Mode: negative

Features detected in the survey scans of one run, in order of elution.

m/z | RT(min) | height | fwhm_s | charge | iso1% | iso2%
182.906 | 0.05 | 5.1e0 | 4 | - | - | -
206.976 | 0.08 | 2.2e1 | 4 | - | - | -
103.923 | 0.08 | 1.7e1 | 3 | - | - | -
235.940 | 0.08 | 5.1e0 | 3 | - | - | -
173.883 | 0.10 | 1.4e1 | 3 | - | - | -
178.985 | 0.10 | 1.3e1 | 3 | - | - | -
164.898 | 0.11 | 5.1e0 | 4 | - | - | -
164.898 | 0.14 | 5.1e0 | 4 | - | - | -
134.991 | 0.14 | 1.8e1 | 4 | - | - | -
118.997 | 0.14 | 1.4e1 | 9 | - | - | -
145.935 | 0.14 | 1.2e1 | 5 | - | - | -
105.932 | 0.14 | 5.1e0 | 3 | - | - | -
174.887 | 0.15 | 1.5e1 | 4 | - | - | -
206.978 | 0.17 | 2.1e1 | 4 | - | - | -
173.876 | 0.18 | 1.4e1 | 4 | - | - | -
164.905 | 0.18 | 5.1e0 | 5 | - | - | -
103.928 | 0.19 | 1.3e1 | 2 | - | - | -
152.905 | 0.19 | 7.1e0 | 8 | - | - | -
235.932 | 0.20 | 6.1e0 | 3 | - | - | -
129.890 | 0.21 | 9.1e0 | 5 | - | - | -
165.904 | 0.21 | 7.1e0 | 5 | - | - | -
136.913 | 0.21 | 6.1e0 | 4 | - | - | -
206.977 | 0.25 | 2.4e1 | 15 | - | - | -
162.984 | 0.25 | 1.5e1 | 3 | - | - | -
103.923 | 0.27 | 1.0e1 | 6 | - | - | -
180.904 | 0.30 | 9.1e0 | 5 | - | - | -
116.931 | 0.31 | 2.1e1 | 15 | - | - | -
146.945 | 0.31 | 1.7e1 | 5 | - | - | -
162.897 | 0.32 | 1.5e1 | 8 | - | - | -
118.995 | 0.32 | 1.2e1 | 4 | - | - | -
117.935 | 0.35 | 7.1e0 | 4 | - | - | -
134.990 | 0.36 | 1.8e1 | 6 | - | - | -
164.900 | 0.36 | 7.2e0 | 3 | - | - | -
352.859 | 0.36 | 7.1e0 | 5 | - | - | -
262.866 | 0.36 | 1.3e1 | 4 | - | - | -
178.984 | 0.37 | 1.0e1 | 6 | - | - | -
147.897 | 0.40 | 6.1e0 | 8 | - | - | -
159.894 | 0.41 | 8.1e0 | 5 | - | - | -
134.865 | 0.42 | 4.1e0 | 5 | - | - | -
173.872 | 0.44 | 1.3e1 | 6 | - | - | -
116.931 | 0.46 | 1.8e1 | 17 | - | - | -
217.866 | 0.48 | 9.7e0 | 5 | - | - | -
103.917 | 0.48 | 8.6e0 | 4 | - | - | -
190.929 | 0.51 | 2.0e1 | 9 | - | - | -
161.898 | 0.52 | 5.6e0 | 3 | - | - | -
145.940 | 0.52 | 7.1e0 | 5 | - | - | -
158.896 | 0.52 | 5.1e0 | 3 | - | - | -
173.876 | 0.54 | 1.9e1 | 5 | - | - | -
132.875 | 0.54 | 5.8e0 | 5 | - | - | -
102.952 | 0.55 | 3.6e1 | 32 | - | - | -
183.015 | 0.55 | 1.7e1 | 9 | - | - | -
152.909 | 0.55 | 5.2e0 | 4 | - | - | -
137.012 | 0.56 | 4.6e1 | 23 | - | - | -
164.898 | 0.57 | 9.1e0 | 5 | - | - | -
105.938 | 0.57 | 4.9e0 | 3 | - | - | -
190.933 | 0.58 | 1.6e1 | 7 | - | - | -
145.931 | 0.59 | 1.0e1 | 4 | - | - | -
156.894 | 0.60 | 7.1e0 | 3 | - | - | -
429.807 | 0.60 | 5.1e0 | 6 | - | - | -
173.878 | 0.61 | 1.5e1 | 5 | - | - | -
103.921 | 0.62 | 1.4e1 | 8 | - | - | -
174.883 | 0.64 | 6.1e0 | 3 | - | - | -
100.940 | 0.64 | 6.1e0 | 4 | - | - | -
150.924 | 0.65 | 5.1e0 | 3 | - | - | -
206.977 | 0.66 | 2.6e1 | 4 | - | - | -
162.988 | 0.66 | 2.6e1 | 9 | - | - | -
178.981 | 0.66 | 2.1e1 | 3 | - | - | -
118.996 | 0.66 | 1.9e1 | 3 | - | - | -
161.899 | 0.66 | 5.1e0 | 3 | - | - | -
134.991 | 0.67 | 2.3e1 | 6 | - | - | -
183.021 | 0.69 | 1.8e1 | 10 | - | - | -
574.844 | 0.70 | 1.8e1 | 3 | - | - | -
634.876 | 0.71 | 5.5e1 | 2 | - | - | -
245.970 | 0.71 | 2.9e1 | 3 | - | - | -
648.855 | 0.72 | 5.9e1 | 3 | - | - | -
861.838 | 0.72 | 5.3e1 | 2 | 1 | 81 | -
146.964 | 0.72 | 4.8e1 | 4 | - | - | -
876.827 | 0.72 | 4.5e1 | 3 | - | - | -
619.883 | 0.72 | 2.8e1 | 3 | - | - | -
540.876 | 0.72 | 2.7e1 | 3 | - | - | -
521.894 | 0.72 | 2.6e1 | 3 | - | - | -
419.902 | 0.72 | 2.4e1 | 3 | - | - | -
558.871 | 0.72 | 2.4e1 | 3 | - | - | -
198.962 | 0.72 | 2.0e1 | 4 | - | - | -
1103.775 | 0.72 | 1.5e1 | 4 | - | - | -
360.944 | 0.72 | 1.1e1 | 4 | - | - | -
859.840 | 0.73 | 5.6e1 | 3 | - | - | -
777.828 | 0.73 | 2.5e1 | 3 | - | - | -
989.791 | 0.73 | 2.4e1 | 3 | - | - | -
557.885 | 0.74 | 2.0e1 | 3 | - | - | -
115.993 | 0.74 | 6.5e1 | 4 | - | - | -
231.926 | 0.74 | 1.9e1 | 5 | - | - | -
152.999 | 0.85 | 4.2e1 | 4 | - | - | -
124.988 | 0.86 | 3.5e1 | 4 | - | - | -
102.060 | 0.87 | 4.5e1 | 3 | - | - | -
354.092 | 0.88 | 5.5e1 | 4 | - | - | -
517.144 | 0.88 | 4.6e1 | 4 | - | - | -
352.100 | 0.88 | 4.4e1 | 3 | - | - | -
383.111 | 0.88 | 4.1e1 | 3 | - | - | -
739.935 | 0.88 | 2.5e1 | 3 | - | - | -
107.996 | 0.89 | 5.6e1 | 5 | - | - | -
524.702 | 0.89 | 2.2e1 | 3 | - | - | -
339.076 | 0.89 | 1.8e1 | 3 | - | - | -
299.036 | 0.90 | 5.9e1 | 4 | - | - | -
451.124 | 0.90 | 5.7e1 | 3 | - | - | -
176.939 | 0.90 | 2.8e1 | 3 | - | - | -
362.722 | 0.90 | 3.7e1 | 3 | - | - | -
234.890 | 0.92 | 4.5e1 | 4 | - | - | -
1066.208 | 0.95 | 6.5e1 | 4 | - | - | -
323.031 | 0.96 | 5.3e1 | 9 | - | - | -
928.968 | 0.96 | 6.0e1 | 5 | - | - | -
973.975 | 0.97 | 6.6e1 | 5 | - | - | -
360.722 | 0.97 | 6.2e1 | 4 | - | - | -
524.976 | 0.97 | 5.6e1 | 2 | - | - | -
261.081 | 0.97 | 3.4e1 | 4 | - | - | -
491.990 | 0.98 | 4.4e1 | 4 | - | - | -
710.940 | 0.99 | 5.6e1 | 5 | - | - | -
783.822 | 1.00 | 5.6e1 | 5 | - | - | -
567.049 | 1.00 | 4.1e1 | 6 | - | - | -
595.920 | 1.00 | 4.1e1 | 7 | - | - | -
687.842 | 1.00 | 3.2e1 | 4 | - | - | -
831.813 | 1.00 | 3.0e1 | 5 | - | - | -
189.008 | 1.01 | 1.7e1 | 4 | - | - | -
748.872 | 1.01 | 4.5e1 | 3 | - | - | -
548.014 | 1.01 | 3.6e1 | 3 | - | - | -
422.750 | 1.01 | 2.3e1 | 5 | - | - | -
394.952 | 1.01 | 1.8e1 | 2 | - | - | -
733.831 | 1.01 | 1.7e1 | 4 | - | - | -
604.053 | 1.02 | 3.3e1 | 3 | - | - | -
919.763 | 1.02 | 1.9e1 | 3 | - | - | -
368.814 | 1.03 | 3.4e1 | 4 | - | - | -
383.771 | 1.03 | 2.8e1 | 8 | - | - | -
685.855 | 1.04 | 3.4e1 | 4 | - | - | -
625.886 | 1.04 | 1.7e1 | 4 | - | - | -
134.021 | 1.04 | 1.7e1 | 4 | - | - | -
438.047 | 1.04 | 1.4e1 | 4 | - | - | -
149.045 | 1.04 | 1.3e1 | 6 | - | - | -
491.997 | 1.05 | 4.9e1 | 5 | - | - | -
247.847 | 1.05 | 4.0e1 | 5 | - | - | -
662.855 | 1.05 | 2.2e1 | 5 | - | - | -
168.897 | 1.05 | 1.5e1 | 4 | - | - | -
142.999 | 1.06 | 4.6e1 | 6 | - | - | -
325.913 | 1.07 | 2.2e1 | 5 | - | - | -
326.923 | 1.07 | 1.4e1 | 6 | - | - | -
590.013 | 1.07 | 2.9e1 | 4 | - | - | -
793.051 | 1.08 | 6.1e1 | 5 | - | - | -
209.074 | 1.08 | 2.9e1 | 5 | - | - | -
526.923 | 1.08 | 2.9e1 | 5 | - | - | -
179.057 | 1.08 | 2.7e1 | 8 | - | - | -
799.081 | 1.08 | 1.7e1 | 4 | - | - | -
548.023 | 1.09 | 4.1e1 | 6 | - | - | -
549.050 | 1.09 | 2.2e1 | 3 | - | - | -
129.023 | 1.09 | 1.5e1 | 11 | - | - | -
366.786 | 1.09 | 1.1e1 | 3 | - | - | -
321.851 | 1.09 | 8.1e0 | 4 | - | - | -
793.034 | 1.10 | 6.4e1 | 5 | - | - | -
247.849 | 1.10 | 5.0e1 | 7 | - | - | -
379.044 | 1.11 | 5.4e1 | 8 | - | - | -
189.002 | 1.11 | 1.0e1 | 4 | - | - | -
251.939 | 1.12 | 1.5e1 | 6 | - | - | -
590.041 | 1.12 | 2.6e1 | 5 | - | - | -
326.915 | 1.12 | 2.0e1 | 3 | - | - | -
359.953 | 1.12 | 1.5e1 | 5 | - | - | -
183.020 | 1.13 | 1.3e1 | 8 | - | - | -
275.002 | 1.13 | 1.1e1 | 5 | - | - | -
259.018 | 1.14 | 1.9e1 | 6 | - | - | -
602.150 | 1.15 | 2.5e1 | 4 | - | - | -
595.889 | 1.15 | 1.4e1 | 5 | - | - | -
535.032 | 1.17 | 2.0e1 | 7 | - | - | -
210.090 | 1.17 | 1.9e1 | 6 | - | - | -
160.013 | 1.17 | 1.4e1 | 9 | - | - | -
497.936 | 1.17 | 1.3e1 | 6 | - | - | -
230.857 | 1.18 | 1.2e1 | 6 | - | - | -
764.036 | 1.18 | 7.8e0 | 5 | - | - | -
338.073 | 1.18 | 2.7e1 | 8 | - | - | -
112.989 | 1.18 | 2.2e1 | 7 | - | - | -
116.930 | 1.18 | 1.5e1 | 9 | - | - | -
324.897 | 1.18 | 1.5e1 | 6 | - | - | -
442.002 | 1.19 | 3.9e1 | 7 | - | - | -
457.964 | 1.19 | 3.2e1 | 7 | - | - | -
143.048 | 1.19 | 2.7e1 | 6 | - | - | -
567.070 | 1.19 | 1.0e1 | 4 | - | - | -
173.010 | 1.20 | 3.0e1 | 4 | - | - | -
288.069 | 1.20 | 2.9e1 | 5 | - | - | -
325.904 | 1.20 | 2.6e1 | 6 | - | - | -
323.035 | 1.20 | 2.4e1 | 3 | - | - | -
620.016 | 1.20 | 2.3e1 | 5 | - | - | -
345.047 | 1.20 | 1.9e1 | 3 | - | - | -
333.072 | 1.20 | 1.1e1 | 4 | - | - | -
362.004 | 1.21 | 2.0e1 | 4 | - | - | -
461.852 | 1.21 | 1.3e1 | 4 | - | - | -
314.998 | 1.21 | 1.2e1 | 5 | - | - | -
261.078 | 1.21 | 9.5e0 | 5 | - | - | -
179.051 | 1.22 | 2.7e1 | 10 | - | - | -
479.960 | 1.22 | 2.7e1 | 4 | - | - | -
176.031 | 1.22 | 2.4e1 | 6 | - | - | -
326.917 | 1.23 | 2.7e1 | 4 | - | - | -
666.075 | 1.23 | 2.6e1 | 6 | - | - | -
361.010 | 1.23 | 1.8e1 | 4 | - | - | -
230.957 | 1.23 | 1.6e1 | 2 | - | - | -
273.099 | 1.23 | 1.2e1 | 5 | - | - | -
116.011 | 1.23 | 1.1e1 | 6 | - | - | -
688.909 | 1.23 | 6.1e0 | 6 | - | - | -
399.943 | 1.23 | 3.3e1 | 5 | - | - | -
417.953 | 1.23 | 3.3e1 | 6 | - | - | -
128.038 | 1.23 | 2.6e1 | 8 | - | - | -
174.021 | 1.23 | 1.5e1 | 2 | - | - | -
145.019 | 1.23 | 1.1e1 | 5 | - | - | -
193.905 | 1.23 | 7.1e0 | 4 | - | - | -
143.002 | 1.24 | 6.1e1 | 18 | - | - | -
643.175 | 1.24 | 5.1e1 | 4 | - | - | -
401.955 | 1.24 | 5.0e1 | 5 | - | - | -
288.074 | 1.24 | 3.4e1 | 6 | - | - | -
143.051 | 1.24 | 2.9e1 | 4 | - | - | -
621.032 | 1.24 | 1.4e1 | 3 | - | - | -
103.923 | 1.24 | 7.1e0 | 4 | - | - | -
116.930 | 1.25 | 1.6e1 | 3 | - | - | -
340.934 | 1.25 | 1.2e1 | 4 | - | - | -
473.155 | 1.26 | 2.8e1 | 5 | - | - | -
354.993 | 1.26 | 1.3e1 | 6 | - | - | -
330.041 | 1.26 | 1.1e1 | 5 | - | - | -
549.917 | 1.26 | 7.2e0 | 4 | - | - | -
378.032 | 1.28 | 1.7e1 | 5 | - | - | -
595.919 | 1.29 | 1.8e1 | 5 | - | - | -
492.006 | 1.29 | 1.7e1 | 5 | - | - | -
1018.947 | 1.30 | 3.8e1 | 3 | - | - | -
248.847 | 1.30 | 2.9e1 | 4 | - | - | -
168.899 | 1.30 | 1.2e1 | 4 | - | - | -
559.948 | 1.31 | 5.3e1 | 3 | - | - | -
248.854 | 1.31 | 5.1e1 | 4 | - | - | -
290.988 | 1.31 | 4.1e1 | 3 | - | - | -
492.956 | 1.31 | 3.4e1 | 2 | - | - | -
180.023 | 1.31 | 2.6e1 | 3 | - | - | -
505.994 | 1.31 | 2.6e1 | 2 | - | - | -
297.124 | 1.32 | 5.7e1 | 3 | - | - | -
805.034 | 1.32 | 2.0e1 | 4 | - | - | -
152.901 | 1.33 | 3.3e1 | 7 | - | - | -
620.026 | 1.33 | 1.8e1 | 2 | - | - | -
704.029 | 1.33 | 9.4e0 | 6 | - | - | -
273.100 | 1.34 | 1.7e1 | 3 | - | - | -
341.116 | 1.36 | 3.1e1 | 3 | - | - | -
144.962 | 1.36 | 6.1e0 | 3 | - | - | -
381.996 | 1.39 | 1.2e1 | 9 | - | - | -
339.082 | 1.39 | 1.1e1 | 4 | - | - | -
145.067 | 1.39 | 8.1e0 | 3 | - | - | -
330.044 | 1.40 | 4.9e1 | 4 | - | - | -
167.024 | 1.40 | 4.6e1 | 5 | - | - | -
152.906 | 1.40 | 1.9e1 | 5 | - | - | -
115.008 | 1.40 | 1.2e1 | 4 | - | - | -
436.044 | 1.40 | 2.8e1 | 6 | - | - | -
127.051 | 1.40 | 7.1e0 | 4 | - | - | -
511.875 | 1.40 | 7.1e0 | 4 | - | - | -
339.077 | 1.41 | 1.4e1 | 5 | - | - | -
457.965 | 1.42 | 5.3e1 | 7 | - | - | -
581.146 | 1.42 | 1.3e1 | 3 | - | - | -
840.967 | 1.42 | 1.2e1 | 2 | - | - | -
137.012 | 1.44 | 4.5e1 | 21 | - | - | -
230.958 | 1.44 | 3.1e1 | 8 | - | - | -
675.085 | 1.44 | 2.2e1 | 5 | - | - | -
431.959 | 1.44 | 1.1e1 | 7 | - | - | -
689.072 | 1.45 | 5.8e1 | 8 | - | - | -
442.006 | 1.45 | 5.6e1 | 9 | - | - | -
166.106 | 1.45 | 1.3e1 | 3 | - | - | -
614.175 | 1.45 | 9.4e0 | 4 | - | - | -
199.077 | 1.45 | 9.1e0 | 4 | - | - | -
307.531 | 1.45 | 9.1e0 | 3 | - | - | -
611.150 | 1.45 | 3.2e1 | 8 | - | - | -
635.142 | 1.45 | 2.6e1 | 7 | - | - | -
197.057 | 1.45 | 1.3e1 | 6 | - | - | -
430.960 | 1.45 | 1.2e1 | 7 | - | - | -
127.055 | 1.45 | 1.0e1 | 6 | - | - | -
437.053 | 1.45 | 9.1e0 | 6 | - | - | -
232.962 | 1.45 | 6.4e0 | 7 | - | - | -
360.999 | 1.46 | 5.8e1 | 6 | - | - | -
802.005 | 1.46 | 4.4e1 | 7 | - | - | -
328.070 | 1.46 | 3.8e1 | 5 | - | - | -
802.997 | 1.46 | 3.1e1 | 6 | - | - | -
638.115 | 1.46 | 3.1e1 | 7 | - | - | -
787.049 | 1.46 | 2.7e1 | 5 | - | - | -
690.065 | 1.46 | 2.5e1 | 5 | - | - | -
357.005 | 1.46 | 2.4e1 | 11 | - | - | -
913.275 | 1.46 | 2.0e1 | 5 | - | - | -
958.226 | 1.46 | 2.0e1 | 3 | - | - | -
197.061 | 1.46 | 1.7e1 | 5 | - | - | -
336.056 | 1.46 | 1.2e1 | 2 | - | - | -
392.977 | 1.46 | 8.1e0 | 7 | - | - | -
354.068 | 1.47 | 6.4e1 | 8 | - | - | -
177.035 | 1.47 | 3.2e1 | 4 | - | - | -
135.058 | 1.47 | 2.5e1 | 3 | - | - | -
392.000 | 1.47 | 2.0e1 | 6 | - | - | -
720.012 | 1.47 | 1.9e1 | 7 | - | - | -
443.995 | 1.47 | 1.4e1 | 5 | - | - | -
1022.126 | 1.47 | 1.3e1 | 4 | - | - | -
116.020 | 1.47 | 1.0e1 | 4 | - | - | -
750.097 | 1.47 | 1.0e1 | 3 | - | - | -
115.005 | 1.47 | 9.1e0 | 6 | - | - | -
328.061 | 1.48 | 4.8e1 | 9 | 1 | 19 | -
315.004 | 1.48 | 4.3e1 | 9 | - | - | -
671.089 | 1.48 | 2.4e1 | 8 | - | - | -
242.080 | 1.48 | 2.1e1 | 8 | - | - | -
691.069 | 1.48 | 2.0e1 | 3 | - | - | -
145.068 | 1.49 | 1.6e1 | 5 | - | - | -
153.071 | 1.49 | 1.1e1 | 4 | - | - | -
171.045 | 1.49 | 6.1e0 | 5 | - | - | -
397.954 | 1.50 | 1.5e1 | 4 | - | - | -
331.039 | 1.50 | 1.3e1 | 2 | - | - | -
135.061 | 1.51 | 1.5e1 | 4 | - | - | -
426.038 | 1.51 | 1.2e1 | 4 | - | - | -
1007.141 | 1.51 | 2.5e1 | 3 | - | - | -
913.288 | 1.52 | 2.1e1 | 4 | - | - | -
167.050 | 1.52 | 1.3e1 | 3 | - | - | -
558.072 | 1.52 | 8.1e0 | 6 | - | - | -
297.117 | 1.52 | 6.1e0 | 5 | - | - | -
152.903 | 1.53 | 1.8e1 | 3 | - | - | -
813.002 | 1.54 | 1.4e1 | 5 | - | - | -
116.937 | 1.54 | 1.0e1 | 3 | - | - | -
716.008 | 1.54 | 1.0e1 | 5 | - | - | -
310.065 | 1.54 | 8.1e0 | 3 | - | - | -
155.955 | 1.54 | 5.1e0 | 4 | - | - | -
341.112 | 1.55 | 2.6e1 | 7 | - | - | -
191.025 | 1.56 | 3.6e1 | 9 | - | - | -
206.974 | 1.56 | 4.3e0 | 3 | - | - | -
133.053 | 1.56 | 2.5e1 | 6 | - | - | -
173.011 | 1.56 | 6.2e0 | 6 | - | - | -
111.011 | 1.57 | 3.7e1 | 9 | - | - | -
143.002 | 1.60 | 5.2e0 | 2 | - | - | -
159.896 | 1.61 | 6.4e0 | 4 | - | - | -
125.876 | 1.62 | 4.7e0 | 4 | - | - | -
152.902 | 1.62 | 2.2e1 | 5 | - | - | -
102.951 | 1.63 | 1.2e1 | 9 | - | - | -
159.901 | 1.64 | 1.0e1 | 5 | - | - | -
142.946 | 1.67 | 5.1e0 | 4 | - | - | -
423.045 | 1.67 | 1.3e1 | 4 | - | - | -
102.955 | 1.67 | 7.1e0 | 2 | - | - | -
196.960 | 1.68 | 3.0e1 | 3 | - | - | -
126.953 | 1.68 | 2.4e1 | 6 | - | - | -
116.931 | 1.68 | 1.5e1 | 9 | - | - | -
152.963 | 1.68 | 1.4e1 | 4 | - | - | -
215.935 | 1.68 | 1.0e1 | 4 | - | - | -
170.943 | 1.69 | 2.2e1 | 5 | - | - | -
183.025 | 1.69 | 1.1e1 | 5 | - | - | -
214.932 | 1.69 | 6.1e0 | 3 | - | - | -
171.947 | 1.69 | 6.1e0 | 5 | - | - | -
161.889 | 1.69 | 5.0e0 | 6 | - | - | -
284.938 | 1.70 | 2.9e1 | 5 | - | - | -
515.945 | 1.71 | 2.7e1 | 4 | - | - | -
620.026 | 1.71 | 1.4e1 | 8 | - | - | -
177.912 | 1.71 | 1.3e1 | 6 | - | - | -
151.029 | 1.71 | 1.1e1 | 4 | - | - | -
160.907 | 1.71 | 9.1e0 | 5 | - | - | -
171.947 | 1.71 | 6.1e0 | 5 | - | - | -
115.005 | 1.72 | 3.5e1 | 5 | - | - | -
381.911 | 1.72 | 2.4e1 | 3 | - | - | -
388.996 | 1.72 | 2.0e1 | 3 | - | - | -
248.893 | 1.72 | 1.3e1 | 4 | - | - | -
611.157 | 1.73 | 4.4e1 | 5 | - | - | -
358.984 | 1.73 | 1.2e1 | 5 | - | - | -
424.033 | 1.73 | 1.4e1 | 8 | - | - | -
913.269 | 1.74 | 5.0e1 | 4 | - | - | -
540.065 | 1.74 | 2.6e1 | 3 | - | - | -
272.087 | 1.75 | 8.0e0 | 3 | - | - | -
1075.348 | 1.77 | 1.3e1 | 4 | - | - | -
631.172 | 1.78 | 2.9e1 | 3 | - | - | -
188.061 | 1.78 | 2.1e1 | 6 | - | - | -
102.950 | 1.79 | 1.7e1 | 9 | - | - | -
103.921 | 1.79 | 1.1e1 | 7 | - | - | -
380.026 | 1.79 | 7.1e0 | 3 | - | - | -
528.118 | 1.79 | 6.1e0 | 4 | - | - | -
145.935 | 1.80 | 7.1e0 | 7 | - | - | -
100.080 | 1.80 | 5.1e0 | 3 | - | - | -
128.038 | 1.81 | 2.9e1 | 6 | - | - | -
152.907 | 1.81 | 1.5e1 | 3 | - | - | -
179.059 | 1.81 | 8.1e0 | 6 | - | - | -
1207.377 | 1.82 | 1.5e1 | 5 | - | - | -
1045.331 | 1.83 | 3.8e1 | 6 | - | - | -
121.000 | 1.84 | 1.7e1 | 4 | - | - | -
629.197 | 1.85 | 1.8e1 | 4 | - | - | -
309.122 | 1.86 | 2.2e1 | 7 | - | - | -
565.048 | 1.87 | 2.8e1 | 4 | - | - | -
116.929 | 1.87 | 1.5e1 | 8 | - | - | -
161.047 | 1.87 | 1.1e1 | 4 | - | - | -
354.069 | 1.87 | 6.1e0 | 4 | - | - | -
426.034 | 1.87 | 5.1e0 | 4 | - | - | -
399.160 | 1.88 | 5.3e1 | 3 | - | - | -
669.186 | 1.88 | 2.4e1 | 3 | - | - | -
358.995 | 1.88 | 2.3e1 | 5 | - | - | -
171.949 | 1.88 | 5.2e0 | 4 | - | - | -
180.065 | 1.89 | 3.6e1 | 4 | - | - | -
635.111 | 1.89 | 3.3e1 | 4 | - | - | -
709.119 | 1.89 | 3.0e1 | 3 | - | - | -
633.134 | 1.89 | 2.4e1 | 3 | - | - | -
117.021 | 1.89 | 2.0e1 | 5 | - | - | -
620.033 | 1.89 | 1.9e1 | 6 | - | - | -
150.044 | 1.89 | 1.5e1 | 3 | - | - | -
172.956 | 1.89 | 1.4e1 | 3 | - | - | -
527.170 | 1.89 | 9.1e0 | 4 | - | - | -
344.046 | 1.89 | 5.0e1 | 3 | - | - | -
587.185 | 1.89 | 9.1e0 | 4 | - | - | -
554.079 | 1.90 | 5.0e1 | 3 | - | - | -
809.262 | 1.90 | 3.9e1 | 3 | - | - | -
